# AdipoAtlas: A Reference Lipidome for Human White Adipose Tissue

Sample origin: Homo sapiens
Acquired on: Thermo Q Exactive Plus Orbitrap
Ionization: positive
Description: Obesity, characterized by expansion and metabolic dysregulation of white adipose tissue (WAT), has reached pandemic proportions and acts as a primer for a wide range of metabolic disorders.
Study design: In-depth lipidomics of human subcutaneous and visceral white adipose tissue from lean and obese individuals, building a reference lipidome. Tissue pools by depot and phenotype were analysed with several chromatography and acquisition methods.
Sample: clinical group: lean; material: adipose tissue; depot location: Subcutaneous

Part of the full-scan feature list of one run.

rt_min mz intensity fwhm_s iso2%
10.58 673.412 5.0e5 21 -
10.58 353.696 2.9e5 8 -
10.59 362.210 1.1e6 8 -
10.59 706.385 3.0e5 9 -
10.62 158.013 1.7e6 44 -
10.62 454.618 2.6e5 21 -
10.63 218.139 9.9e5 7 -
10.64 221.158 3.6e5 6 -
10.66 165.051 2.3e6 13 -
10.66 716.435 1.9e6 47 -
10.66 672.409 1.8e6 26 -
10.70 551.820 4.3e5 23 -
10.71 454.284 3.4e5 21 -
10.72 483.635 1.5e6 46 -
10.72 211.012 1.4e6 10 -
10.72 177.055 5.0e5 5 -
10.74 210.058 7.6e5 12 -
10.75 483.969 1.0e6 45 -
10.76 214.085 5.8e5 20 -
10.77 682.931 3.4e5 27 -
10.79 200.997 2.6e6 4 -
10.79 682.429 4.7e5 32 -
10.81 258.170 3.5e5 8 -
10.81 724.396 2.6e5 35 -
10.82 738.950 7.4e5 44 -
10.82 214.096 4.0e5 5 -
10.84 552.322 2.6e5 22 -
10.85 158.973 7.5e5 14 -
10.85 167.049 4.0e5 49 -
10.89 297.991 4.0e5 161 -
10.89 666.391 4.0e5 6 -
10.89 315.964 3.3e5 181 -
10.89 333.941 2.7e5 91 -
10.90 333.699 3.6e5 7 -
10.91 342.212 9.8e5 7 -
10.91 200.997 2.9e6 25 -
10.91 165.051 2.5e6 17 -
10.91 182.032 4.2e5 62 -
10.94 229.155 5.1e5 8 -
10.97 158.013 1.6e6 6 -
10.98 384.223 1.2e6 9 -
10.98 704.443 4.3e5 30 -
10.98 695.425 4.1e5 25 -
11.03 694.422 1.4e6 26 -
11.03 468.959 6.0e5 24 -
11.06 738.448 1.0e6 45 -
11.06 210.058 7.9e5 21 -
11.07 469.294 4.3e5 22 -
11.08 498.310 1.4e6 45 -
11.08 704.944 3.4e5 29 -
11.09 393.228 3.9e5 34 -
11.11 158.973 7.7e5 13 -
11.12 214.085 6.8e5 15 -
11.13 573.833 4.1e5 29 -
11.14 194.118 2.3e6 4 -
11.15 207.142 6.2e5 6 -
11.17 739.451 3.9e5 43 -
11.17 613.359 2.5e5 61 -
11.17 165.051 2.5e6 8 -
11.20 256.964 2.6e5 159 -
11.24 200.997 2.5e6 4 -
11.24 166.052 3.6e5 6 -
11.27 158.013 1.7e6 24 -
11.28 364.225 1.1e6 6 -
11.30 158.973 7.7e5 8 -
11.34 211.012 1.8e6 36 -
11.34 726.455 3.2e5 27 -
11.35 527.661 7.8e5 28 -
11.36 782.474 3.8e5 25 -
11.36 406.236 9.9e5 8 -
11.36 716.435 9.8e5 25 -
11.36 158.973 8.7e5 7 -
11.36 483.969 5.6e5 19 -
11.36 193.002 3.4e5 68 -
11.38 210.028 3.7e5 111 -
11.40 484.304 2.8e5 18 -
11.41 483.635 9.0e5 20 -
11.41 167.049 3.9e5 26 -
11.42 165.051 2.8e6 24 -
11.42 200.997 2.8e6 19 -
11.43 512.986 1.3e6 43 -
11.43 235.913 7.3e5 171 -
11.43 760.461 5.6e5 45 -
11.46 233.915 8.5e5 178 -
11.50 214.085 8.5e5 17 -
11.50 175.975 3.0e5 81 -
11.51 415.241 6.3e5 24 -
11.52 595.846 2.9e5 31 -
11.56 738.950 3.2e5 21 -
11.60 210.058 8.5e5 9 -
11.61 528.330 3.6e5 26 -
11.69 386.238 5.2e5 9 -
11.72 212.074 1.6e6 12 -
11.72 542.336 2.6e5 14 -
11.73 157.975 3.1e6 3 -
11.74 210.058 7.3e5 3 -
11.76 223.096 4.4e5 46 -
11.77 177.055 7.3e5 25 -
11.77 165.114 2.6e5 3 -
11.78 199.039 1.6e6 4 -
